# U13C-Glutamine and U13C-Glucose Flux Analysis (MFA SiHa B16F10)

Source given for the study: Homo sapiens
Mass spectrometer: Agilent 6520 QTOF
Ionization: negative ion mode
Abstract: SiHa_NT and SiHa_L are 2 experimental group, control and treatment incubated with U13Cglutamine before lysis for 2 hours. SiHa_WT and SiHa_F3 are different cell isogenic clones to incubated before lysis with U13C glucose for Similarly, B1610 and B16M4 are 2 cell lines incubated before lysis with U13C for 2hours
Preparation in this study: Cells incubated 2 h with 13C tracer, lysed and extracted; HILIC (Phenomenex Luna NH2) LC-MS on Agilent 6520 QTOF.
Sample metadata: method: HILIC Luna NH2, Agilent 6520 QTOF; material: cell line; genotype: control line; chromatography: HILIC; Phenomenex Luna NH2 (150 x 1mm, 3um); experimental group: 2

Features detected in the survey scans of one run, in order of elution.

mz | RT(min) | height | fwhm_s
499.334 | 3.57 | 3.2e3 | 12
283.099 | 3.57 | 2.6e3 | 22
638.452 | 3.57 | 1.9e3 | 29
530.325 | 3.57 | 1.2e3 | 20
309.273 | 3.57 | 1.2e3 | 7
195.067 | 3.57 | 1.1e3 | 8
558.210 | 3.58 | 2.7e3 | 88
369.301 | 3.58 | 1.9e3 | 18
583.413 | 3.58 | 1.8e3 | 16
693.473 | 3.58 | 1.8e3 | 16
278.117 | 3.58 | 1.0e3 | 6
471.337 | 3.60 | 2.4e3 | 5
425.362 | 3.60 | 2.0e3 | 16
541.372 | 3.60 | 1.3e3 | 16
701.552 | 3.60 | 1.3e3 | 24
245.094 | 3.62 | 2.3e3 | 24
156.077 | 3.62 | 2.0e3 | 39
201.022 | 3.62 | 2.0e3 | 11
738.532 | 3.62 | 1.8e3 | 25
771.524 | 3.62 | 1.7e3 | 9
222.051 | 3.62 | 1.6e3 | 60
321.216 | 3.62 | 1.1e3 | 9
739.526 | 3.63 | 2.1e3 | 40
353.154 | 3.63 | 2.0e3 | 11
611.446 | 3.63 | 1.4e3 | 18
769.586 | 3.63 | 1.4e3 | 13
507.301 | 3.63 | 1.3e3 | 10
85.030 | 3.63 | 1.2e3 | 76
792.556 | 3.63 | 1.1e3 | 44
514.318 | 3.65 | 3.0e3 | 19
677.476 | 3.65 | 2.2e3 | 20
485.340 | 3.65 | 2.2e3 | 25
308.189 | 3.65 | 2.0e3 | 19
642.484 | 3.65 | 1.8e3 | 27
439.374 | 3.65 | 1.4e3 | 14
344.134 | 3.65 | 1.4e3 | 21
229.055 | 3.65 | 1.3e3 | 10
343.162 | 3.65 | 1.2e3 | 7
272.101 | 3.65 | 1.0e3 | 26
230.996 | 3.67 | 2.9e3 | 18
311.293 | 3.67 | 2.8e3 | 14
281.114 | 3.67 | 1.4e3 | 12
195.070 | 3.67 | 1.3e3 | 16
370.132 | 3.67 | 1.2e3 | 10
419.154 | 3.67 | 1.1e3 | 9
355.191 | 3.67 | 1.1e3 | 20
463.326 | 3.68 | 2.3e3 | 14
186.086 | 3.68 | 2.2e3 | 32
303.231 | 3.70 | 3.0e3 | 22
301.217 | 3.70 | 2.3e3 | 8
515.325 | 3.70 | 2.2e3 | 23
465.312 | 3.70 | 2.1e3 | 29
502.293 | 3.70 | 2.0e3 | 45
791.550 | 3.70 | 1.9e3 | 40
339.324 | 3.70 | 1.4e3 | 10
171.136 | 3.70 | 1.3e3 | 35
152.000 | 3.70 | 1.3e3 | 7
383.315 | 3.70 | 1.2e3 | 11
766.564 | 3.70 | 1.1e3 | 11
271.227 | 3.72 | 2.9e3 | 27
733.511 | 3.72 | 1.6e3 | 14
489.312 | 3.72 | 1.4e3 | 14
299.259 | 3.72 | 1.4e3 | 6
320.147 | 3.72 | 1.1e3 | 13
326.030 | 3.73 | 1.8e3 | 13
380.251 | 3.73 | 1.8e3 | 6
718.483 | 3.73 | 1.3e3 | 27
121.031 | 3.73 | 1.2e3 | 6
457.314 | 3.75 | 3.3e3 | 26
463.322 | 3.75 | 2.8e3 | 21
679.490 | 3.75 | 2.5e3 | 21
495.345 | 3.75 | 1.9e3 | 21
326.033 | 3.75 | 1.7e3 | 16
788.547 | 3.75 | 1.5e3 | 43
726.514 | 3.75 | 1.4e3 | 36
618.476 | 3.75 | 1.2e3 | 37
703.500 | 3.75 | 1.0e3 | 9
301.216 | 3.77 | 2.4e3 | 18
309.278 | 3.77 | 1.4e3 | 21
466.320 | 3.77 | 1.1e3 | 13
291.095 | 3.77 | 1.1e3 | 8
182.074 | 3.78 | 1.9e3 | 47
277.216 | 3.78 | 1.4e3 | 13
61.989 | 3.78 | 1.4e3 | 38
734.522 | 3.78 | 1.1e3 | 13
435.293 | 3.80 | 2.3e3 | 25
267.233 | 3.82 | 3.3e3 | 22
259.245 | 3.82 | 3.0e3 | 21
265.264 | 3.82 | 1.8e3 | 25
691.492 | 3.82 | 1.6e3 | 21
429.080 | 3.82 | 1.2e3 | 22
263.259 | 3.83 | 2.7e3 | 21
339.326 | 3.83 | 1.2e3 | 10
437.296 | 3.83 | 1.2e3 | 13
729.527 | 3.83 | 1.1e3 | 27
334.144 | 3.83 | 1.0e3 | 26
251.200 | 3.85 | 2.6e3 | 21
313.160 | 3.85 | 1.7e3 | 9
351.127 | 3.85 | 1.5e3 | 16
487.303 | 3.85 | 1.1e3 | 22
300.197 | 3.85 | 1.0e3 | 15
443.314 | 3.87 | 2.3e3 | 20
170.079 | 3.87 | 1.4e3 | 38
399.219 | 3.87 | 1.2e3 | 15
834.659 | 3.88 | 2.3e3 | 33
838.562 | 3.88 | 2.3e3 | 32
439.300 | 3.88 | 1.9e3 | 23
440.311 | 3.88 | 1.9e3 | 24
447.121 | 3.88 | 1.4e3 | 5
744.515 | 3.88 | 1.2e3 | 18
738.521 | 3.88 | 1.1e3 | 16
258.242 | 3.88 | 1.0e3 | 20
731.527 | 3.90 | 1.5e3 | 29
429.283 | 3.90 | 1.4e3 | 20
481.314 | 3.90 | 1.1e3 | 18
841.566 | 3.92 | 2.4e3 | 33
725.511 | 3.92 | 2.3e3 | 40
765.560 | 3.92 | 2.3e3 | 12
740.535 | 3.92 | 1.5e3 | 34
370.137 | 3.92 | 1.3e3 | 12
120.986 | 3.92 | 1.1e3 | 14
483.326 | 3.93 | 2.6e3 | 21
727.520 | 3.93 | 2.2e3 | 23
343.162 | 3.93 | 1.6e3 | 26
839.566 | 3.93 | 1.5e3 | 36
499.364 | 3.93 | 1.1e3 | 7
239.074 | 3.93 | 1.1e3 | 7
817.560 | 3.93 | 1.1e3 | 37
482.175 | 3.95 | 3.2e3 | 26
226.019 | 3.95 | 2.2e3 | 14
199.078 | 3.95 | 1.8e3 | 51
314.159 | 3.95 | 1.6e3 | 18
744.504 | 3.95 | 1.4e3 | 23
704.569 | 3.95 | 1.0e3 | 25
214.096 | 3.97 | 3.4e3 | 65
304.051 | 3.97 | 3.3e3 | 54
131.042 | 3.97 | 3.1e3 | 73
249.184 | 3.97 | 2.4e3 | 20
283.032 | 3.97 | 2.3e3 | 17
737.506 | 3.97 | 2.2e3 | 19
284.166 | 3.97 | 1.9e3 | 38
226.074 | 3.97 | 1.3e3 | 43
231.215 | 3.97 | 1.2e3 | 18
227.028 | 3.98 | 1.1e3 | 16
529.258 | 3.98 | 1.1e3 | 16
299.139 | 4.00 | 2.2e3 | 47
356.174 | 4.00 | 2.0e3 | 42
447.133 | 4.00 | 2.0e3 | 21
314.163 | 4.00 | 1.6e3 | 34
101.025 | 4.00 | 1.5e3 | 65
734.533 | 4.00 | 1.4e3 | 29
203.002 | 4.00 | 1.4e3 | 14
561.218 | 4.00 | 1.1e3 | 33
706.508 | 4.02 | 2.9e3 | 26
60.045 | 4.02 | 1.6e3 | 75
327.228 | 4.02 | 1.3e3 | 6
277.213 | 4.02 | 1.1e3 | 9
732.513 | 4.02 | 1.1e3 | 11
433.328 | 4.02 | 1.1e3 | 35
499.371 | 4.02 | 1.0e3 | 13
143.034 | 4.03 | 1.8e3 | 34
367.359 | 4.03 | 1.7e3 | 18
213.184 | 4.03 | 1.3e3 | 6
694.484 | 4.03 | 1.2e3 | 40
186.084 | 4.05 | 2.7e3 | 47
733.535 | 4.05 | 1.9e3 | 28
217.039 | 4.05 | 1.8e3 | 6
427.303 | 4.05 | 1.4e3 | 20
343.226 | 4.05 | 1.4e3 | 27
413.284 | 4.05 | 1.4e3 | 20
560.223 | 4.05 | 1.1e3 | 8
910.628 | 4.05 | 1.0e3 | 18
853.571 | 4.05 | 1.0e3 | 28
818.628 | 4.07 | 1.6e3 | 17
270.218 | 4.07 | 1.6e3 | 5
739.513 | 4.07 | 1.6e3 | 18
566.226 | 4.07 | 1.1e3 | 36
60.018 | 4.07 | 1.0e3 | 61
403.137 | 4.08 | 1.3e3 | 39
208.072 | 4.08 | 1.3e3 | 6
298.243 | 4.08 | 1.3e3 | 19
383.169 | 4.08 | 1.3e3 | 29
735.529 | 4.08 | 1.1e3 | 26
229.204 | 4.08 | 1.1e3 | 14
392.291 | 4.08 | 1.0e3 | 30
455.300 | 4.10 | 2.0e3 | 9
465.159 | 4.10 | 1.5e3 | 29
403.143 | 4.10 | 1.4e3 | 7
168.065 | 4.10 | 1.1e3 | 43
738.511 | 4.10 | 1.0e3 | 17
475.133 | 4.12 | 1.7e3 | 59
114.031 | 4.12 | 1.7e3 | 43
71.015 | 4.12 | 1.5e3 | 61
866.567 | 4.12 | 1.1e3 | 8
122.044 | 4.13 | 1.9e3 | 52
225.185 | 4.13 | 1.9e3 | 21
767.550 | 4.13 | 1.4e3 | 7
153.032 | 4.13 | 1.4e3 | 15
223.169 | 4.13 | 1.0e3 | 9
91.032 | 4.15 | 3.0e3 | 45
455.295 | 4.15 | 2.5e3 | 20
277.138 | 4.15 | 2.0e3 | 14
290.048 | 4.15 | 1.5e3 | 11
319.195 | 4.15 | 1.3e3 | 10
881.522 | 4.17 | 2.8e3 | 20
367.031 | 4.17 | 2.4e3 | 7
563.227 | 4.17 | 1.5e3 | 49
389.129 | 4.17 | 1.5e3 | 13
272.100 | 4.17 | 1.0e3 | 18
298.149 | 4.18 | 2.7e3 | 41
136.016 | 4.18 | 2.0e3 | 18
213.185 | 4.18 | 2.0e3 | 29
277.141 | 4.18 | 2.0e3 | 15
822.567 | 4.18 | 1.1e3 | 18
188.986 | 4.20 | 1.9e3 | 14
567.229 | 4.20 | 1.6e3 | 51
433.147 | 4.20 | 1.2e3 | 12
151.043 | 4.22 | 2.4e3 | 17
217.042 | 4.23 | 2.3e3 | 12
417.076 | 4.23 | 1.1e3 | 9
286.110 | 4.23 | 1.0e3 | 6
561.218 | 4.23 | 1.0e3 | 22
907.532 | 4.23 | 1.0e3 | 29
146.081 | 4.25 | 1.7e3 | 61
368.117 | 4.25 | 1.3e3 | 10
403.137 | 4.25 | 1.2e3 | 11
221.186 | 4.25 | 1.2e3 | 21
153.030 | 4.27 | 1.4e3 | 15
335.138 | 4.27 | 1.3e3 | 27
896.587 | 4.27 | 1.1e3 | 40
723.507 | 4.28 | 3.0e3 | 65
871.550 | 4.28 | 2.7e3 | 27
299.258 | 4.28 | 2.6e3 | 31
573.216 | 4.28 | 1.9e3 | 38
767.541 | 4.28 | 1.6e3 | 23
441.175 | 4.28 | 1.5e3 | 17
227.030 | 4.28 | 1.1e3 | 8
90.020 | 4.30 | 2.8e3 | 57
843.546 | 4.30 | 2.6e3 | 26
143.035 | 4.30 | 1.6e3 | 20
870.560 | 4.32 | 2.9e3 | 23
441.168 | 4.32 | 1.2e3 | 9
469.343 | 4.32 | 1.1e3 | 15
430.222 | 4.33 | 3.5e3 | 21
117.037 | 4.33 | 2.8e3 | 83
193.054 | 4.33 | 2.7e3 | 7
872.557 | 4.33 | 1.6e3 | 31
897.577 | 4.33 | 1.3e3 | 23
275.107 | 4.33 | 1.1e3 | 42
118.139 | 4.33 | 1.1e3 | 84
166.061 | 4.35 | 1.9e3 | 60
807.506 | 4.35 | 1.8e3 | 27
629.435 | 4.35 | 1.8e3 | 21
245.093 | 4.35 | 1.5e3 | 10
482.292 | 4.37 | 2.5e3 | 28
290.043 | 4.37 | 1.8e3 | 45
299.197 | 4.37 | 1.3e3 | 11
121.031 | 4.38 | 1.2e3 | 20
244.137 | 4.40 | 3.4e3 | 25
808.511 | 4.40 | 1.1e3 | 16
293.177 | 4.42 | 2.2e3 | 44
810.516 | 4.42 | 1.8e3 | 29
332.164 | 4.42 | 1.4e3 | 42
547.220 | 4.42 | 1.1e3 | 32
227.030 | 4.42 | 1.0e3 | 15
914.579 | 4.45 | 2.8e3 | 60
158.034 | 4.45 | 1.1e3 | 16
270.150 | 4.47 | 1.7e3 | 51
295.133 | 4.47 | 1.2e3 | 10
199.077 | 4.48 | 1.3e3 | 29
320.140 | 4.48 | 1.1e3 | 10
343.161 | 4.48 | 1.0e3 | 11
282.252 | 4.48 | 1.0e3 | 34
788.525 | 4.50 | 2.7e3 | 46
245.097 | 4.50 | 1.6e3 | 14
357.157 | 4.50 | 1.3e3 | 18
230.120 | 4.50 | 1.0e3 | 25
913.575 | 4.52 | 3.2e3 | 67
153.033 | 4.53 | 1.3e3 | 22
845.551 | 4.53 | 1.1e3 | 20
152.039 | 4.53 | 1.1e3 | 49
891.573 | 4.55 | 3.4e3 | 55
895.584 | 4.55 | 1.7e3 | 37
791.541 | 4.55 | 1.5e3 | 26
271.226 | 4.57 | 2.7e3 | 36
229.092 | 4.57 | 2.1e3 | 33
131.043 | 4.57 | 1.8e3 | 9
359.121 | 4.57 | 1.1e3 | 19
352.854 | 4.57 | 1.1e3 | 25
858.533 | 4.57 | 1.1e3 | 15
389.306 | 4.58 | 2.1e3 | 64
241.213 | 4.58 | 1.3e3 | 23
286.102 | 4.60 | 1.3e3 | 117
235.181 | 4.60 | 1.2e3 | 11
329.148 | 4.60 | 1.0e3 | 13
213.084 | 4.62 | 3.2e3 | 48
138.019 | 4.62 | 1.6e3 | 23
200.081 | 4.65 | 2.7e3 | 30
781.568 | 4.65 | 2.5e3 | 36
177.040 | 4.65 | 1.1e3 | 30
837.541 | 4.67 | 3.3e3 | 51
272.103 | 4.67 | 1.9e3 | 49
245.094 | 4.68 | 1.6e3 | 6
894.582 | 4.68 | 1.5e3 | 42
256.134 | 4.68 | 1.5e3 | 17
365.121 | 4.68 | 1.4e3 | 32
172.142 | 4.68 | 1.1e3 | 28
900.613 | 4.68 | 1.0e3 | 8
469.224 | 4.70 | 1.2e3 | 15
198.074 | 4.72 | 3.4e3 | 50
466.177 | 4.72 | 1.8e3 | 46
121.029 | 4.72 | 1.1e3 | 28
222.044 | 4.72 | 1.0e3 | 6
846.573 | 4.73 | 1.3e3 | 39
844.567 | 4.75 | 1.8e3 | 22
594.508 | 4.75 | 1.7e3 | 23
253.214 | 4.75 | 1.4e3 | 24
780.564 | 4.75 | 1.4e3 | 30
386.817 | 4.75 | 1.3e3 | 40
387.183 | 4.75 | 1.2e3 | 17
840.562 | 4.77 | 3.5e3 | 34
407.155 | 4.77 | 2.5e3 | 47
534.488 | 4.77 | 1.3e3 | 22
851.605 | 4.77 | 1.0e3 | 18
479.175 | 4.78 | 1.5e3 | 43
266.150 | 4.78 | 1.0e3 | 8
843.571 | 4.80 | 2.3e3 | 43
248.080 | 4.80 | 2.2e3 | 31
229.095 | 4.80 | 1.8e3 | 8
256.135 | 4.80 | 1.4e3 | 7
847.602 | 4.82 | 2.3e3 | 30
841.566 | 4.82 | 2.1e3 | 28
792.550 | 4.82 | 1.9e3 | 47
897.616 | 4.82 | 1.7e3 | 21
848.595 | 4.82 | 1.6e3 | 43
317.146 | 4.83 | 3.1e3 | 6
311.154 | 4.83 | 1.6e3 | 6
254.126 | 4.83 | 1.4e3 | 19
600.233 | 4.85 | 2.2e3 | 57
212.077 | 4.85 | 2.0e3 | 44
873.581 | 4.85 | 1.8e3 | 16
235.180 | 4.85 | 1.6e3 | 47
900.630 | 4.85 | 1.4e3 | 17
822.569 | 4.85 | 1.1e3 | 18
304.152 | 4.87 | 2.3e3 | 8
93.035 | 4.87 | 2.1e3 | 89
842.571 | 4.87 | 2.1e3 | 65
845.571 | 4.87 | 1.6e3 | 41
795.557 | 4.87 | 1.3e3 | 30
780.559 | 4.87 | 1.1e3 | 16
233.061 | 4.87 | 1.1e3 | 15
896.603 | 4.88 | 1.2e3 | 15
213.082 | 4.90 | 1.5e3 | 14
346.139 | 4.92 | 2.0e3 | 27
869.590 | 4.92 | 1.8e3 | 45
898.627 | 4.92 | 1.6e3 | 5
874.593 | 4.92 | 1.1e3 | 14
242.011 | 4.92 | 1.1e3 | 15
173.118 | 4.92 | 1.0e3 | 14
793.564 | 4.93 | 2.7e3 | 47
895.606 | 4.93 | 2.2e3 | 33
346.146 | 4.93 | 1.8e3 | 12
156.064 | 4.93 | 1.4e3 | 29
899.602 | 4.93 | 1.3e3 | 39
377.155 | 4.95 | 1.7e3 | 15
873.602 | 4.95 | 1.6e3 | 22
517.225 | 4.95 | 1.3e3 | 43
921.631 | 4.95 | 1.2e3 | 28
146.069 | 4.95 | 1.1e3 | 6
227.997 | 4.97 | 1.4e3 | 18
260.062 | 4.97 | 1.1e3 | 18
222.039 | 4.97 | 1.1e3 | 11
338.038 | 4.98 | 2.1e3 | 36
103.056 | 4.98 | 1.8e3 | 32
821.565 | 4.98 | 1.7e3 | 32
739.511 | 4.98 | 1.5e3 | 38
818.565 | 4.98 | 1.5e3 | 43
261.084 | 5.00 | 2.6e3 | 10
898.616 | 5.00 | 1.3e3 | 14
741.518 | 5.00 | 1.0e3 | 42
289.053 | 5.02 | 3.5e3 | 16
367.107 | 5.02 | 2.9e3 | 10
849.562 | 5.02 | 1.9e3 | 21
315.247 | 5.02 | 1.3e3 | 19
924.645 | 5.02 | 1.3e3 | 27
738.507 | 5.03 | 3.4e3 | 34
875.577 | 5.03 | 1.0e3 | 9
136.051 | 5.05 | 1.2e3 | 18
225.067 | 5.07 | 2.7e3 | 13
261.080 | 5.07 | 1.9e3 | 13
767.534 | 5.07 | 1.7e3 | 40
852.575 | 5.07 | 1.2e3 | 42
222.035 | 5.07 | 1.1e3 | 16
816.574 | 5.08 | 3.0e3 | 46
342.150 | 5.08 | 2.5e3 | 17
520.186 | 5.08 | 1.2e3 | 9
499.291 | 5.10 | 2.2e3 | 31
820.582 | 5.10 | 1.7e3 | 37
536.222 | 5.10 | 1.3e3 | 43
291.106 | 5.12 | 1.0e3 | 11
